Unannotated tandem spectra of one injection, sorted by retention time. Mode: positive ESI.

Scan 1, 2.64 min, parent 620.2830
strong (>30%): 116.0706 263.1389 477.9879 540.0049
medium (5-30%): 120.0808 213.1231 264.1413 289.9430 331.9540 351.9590 393.9698 413.9754 415.9711 455.9852 475.9921 541.0077 558.0147
weak (<5%): 125.9922 287.9482 291.9361 353.9546 457.9827

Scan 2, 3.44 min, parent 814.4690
strong (>30%): 229.1549 376.2231
medium (5-30%): 217.1337 230.1572 245.1281 377.2254
weak (<5%): 120.0805 213.1232 246.1296 378.2282

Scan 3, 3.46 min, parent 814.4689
strong (>30%): 229.1548 376.2229
medium (5-30%): 116.0712 213.1242 217.1324 230.1575 245.1267 377.2262
weak (<5%): 86.0975 120.0819 169.1331 212.1020 215.1390 227.1045 246.1316 326.2058 378.2275 409.2057 473.2214 508.2776

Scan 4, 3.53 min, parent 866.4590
strong (>30%): 213.1234 341.1450 454.2281 636.3334 654.3439 655.3464
medium (5-30%): 214.1260 227.1023 229.1542 326.2070 342.1487 358.1703 376.2211 426.2324 440.2469 455.2293 523.2491 541.2593 626.3493 637.3242 666.3424 866.4574

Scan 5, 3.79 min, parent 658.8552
strong (>30%): 263.1387 360.1913
medium (5-30%): 129.1023 133.0607 171.1484 195.1123 197.1283 199.1442 213.1235 217.1316 229.1557 232.1293 264.1417 361.1927 459.2590
weak (<5%): 116.0709 155.0812 183.1496 215.1399 245.1219 283.1064 477.7487

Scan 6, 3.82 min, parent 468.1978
strong (>30%): 240.0510 258.0620 325.1399
medium (5-30%): 116.0701 212.0561 259.0648 307.1295 326.1425
weak (<5%): 102.0920 110.0711 215.0794 229.1541 230.0671 241.0545 353.1350

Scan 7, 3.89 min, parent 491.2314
strong (>30%): 213.1235
medium (5-30%): 104.0523 116.0710 120.0809 173.1284 206.0996 214.1266 227.1025 229.1547 251.1210 326.2057 341.1451
weak (<5%): 105.0339 130.0656 132.0797 158.0959 199.1072 230.1574 252.1228 426.2303 438.1955 454.2280

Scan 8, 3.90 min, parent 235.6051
strong (>30%): 140.0492 167.0600 185.0713
medium (5-30%): 84.0457 110.0749 113.0414 120.0809 141.0525 168.0639 186.0705 195.0546 213.0654
weak (<5%): 83.8779 121.0400 123.0227 128.0580 130.0859 147.1116 168.1066 170.0995 196.0586 214.0694

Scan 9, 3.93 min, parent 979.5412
strong (>30%): 326.2058
medium (5-30%): 213.1234 229.1539 327.2094 341.1437 358.1685 426.2345 454.2284 626.3458 636.3322 637.3229 654.3417 655.3443 779.4299 979.5421
weak (<5%): 183.1467 211.1427 230.1135 230.1565 245.1152 455.2280 780.4214

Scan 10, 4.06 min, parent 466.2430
strong (>30%): 210.1022 252.1481 323.1859 369.1909 466.2430
medium (5-30%): 110.0717 116.0689 120.0807 129.1025 193.0965 197.0943 211.1066 211.1783 212.1074 213.1223 229.1560 238.0978 245.1120 253.1508 324.1895 351.1791 370.1928

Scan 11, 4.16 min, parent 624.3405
strong (>30%): 622.0289
medium (5-30%): 540.0043
weak (<5%): 229.1537 393.9695 455.9857 475.9916 477.9875 558.0155

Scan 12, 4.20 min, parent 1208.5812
strong (>30%): 326.2069 554.2739 685.3147 1014.4946 1208.5804
medium (5-30%): 86.0969 183.1491 211.1425 213.1254 229.1022 229.1560 245.1160 340.1859 344.1388 455.2110 586.2531 587.2468 832.3989 833.3847 919.4269 1015.4962 1032.5096

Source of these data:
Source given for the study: environmental samples
MS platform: maXis
Preparation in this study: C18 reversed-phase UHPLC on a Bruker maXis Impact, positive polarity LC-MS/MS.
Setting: cave
Material: bacterial isolate
Project: Cave Bacteria Metabolic Profiling
